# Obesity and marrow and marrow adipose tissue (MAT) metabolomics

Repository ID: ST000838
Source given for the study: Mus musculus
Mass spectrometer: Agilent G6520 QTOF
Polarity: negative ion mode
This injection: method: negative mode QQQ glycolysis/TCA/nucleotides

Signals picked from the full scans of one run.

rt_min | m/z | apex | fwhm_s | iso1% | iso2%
27.14 | 367.887 | 5.5e2 | 17 | - | -
27.14 | 480.974 | 5.3e2 | 13 | - | -
27.14 | 395.869 | 3.7e2 | 14 | - | -
27.15 | 444.975 | 9.0e2 | 17 | - | -
27.15 | 635.359 | 8.2e2 | 58 | - | -
27.15 | 327.019 | 8.2e2 | 30 | - | -
27.15 | 446.242 | 7.5e2 | 58 | - | -
27.15 | 499.277 | 6.9e2 | 10 | - | -
27.15 | 408.283 | 6.6e2 | 32 | - | -
27.15 | 432.269 | 5.7e2 | 4 | - | -
27.15 | 494.969 | 5.3e2 | 17 | - | -
27.15 | 460.240 | 5.1e2 | 12 | - | -
27.15 | 164.837 | 4.4e2 | 30 | - | -
27.15 | 556.340 | 4.0e2 | 12 | - | -
27.17 | 337.898 | 7.4e2 | 11 | - | -
27.17 | 579.331 | 6.0e2 | 30 | - | -
27.17 | 390.258 | 5.8e2 | 22 | - | -
27.17 | 130.994 | 5.7e2 | 20 | - | -
27.17 | 506.291 | 5.2e2 | 15 | - | -
27.17 | 448.265 | 4.7e2 | 14 | - | -
27.17 | 309.103 | 4.6e2 | 6 | - | -
27.17 | 528.297 | 4.5e2 | 8 | - | -
27.17 | 681.351 | 4.4e2 | 7 | - | -
27.17 | 235.925 | 4.3e2 | 42 | - | -
27.17 | 208.072 | 4.1e2 | 7 | - | -
27.19 | 116.072 | 8.6e2 | 13 | - | -
27.19 | 464.272 | 6.8e2 | 29 | - | -
27.19 | 420.227 | 6.0e2 | 11 | - | -
27.19 | 261.057 | 5.3e2 | 17 | - | -
27.19 | 544.308 | 4.8e2 | 31 | - | -
27.20 | 447.270 | 7.8e2 | 32 | - | -
27.20 | 499.283 | 6.9e2 | 9 | - | -
27.20 | 180.991 | 5.2e2 | 16 | - | -
27.20 | 665.336 | 5.0e2 | 36 | - | -
27.20 | 546.323 | 4.4e2 | 12 | - | -
27.22 | 532.318 | 7.7e2 | 24 | - | -
27.22 | 435.280 | 6.8e2 | 19 | - | -
27.22 | 472.254 | 6.7e2 | 20 | - | -
27.22 | 274.054 | 6.4e2 | 17 | - | -
27.22 | 416.273 | 5.8e2 | 16 | - | -
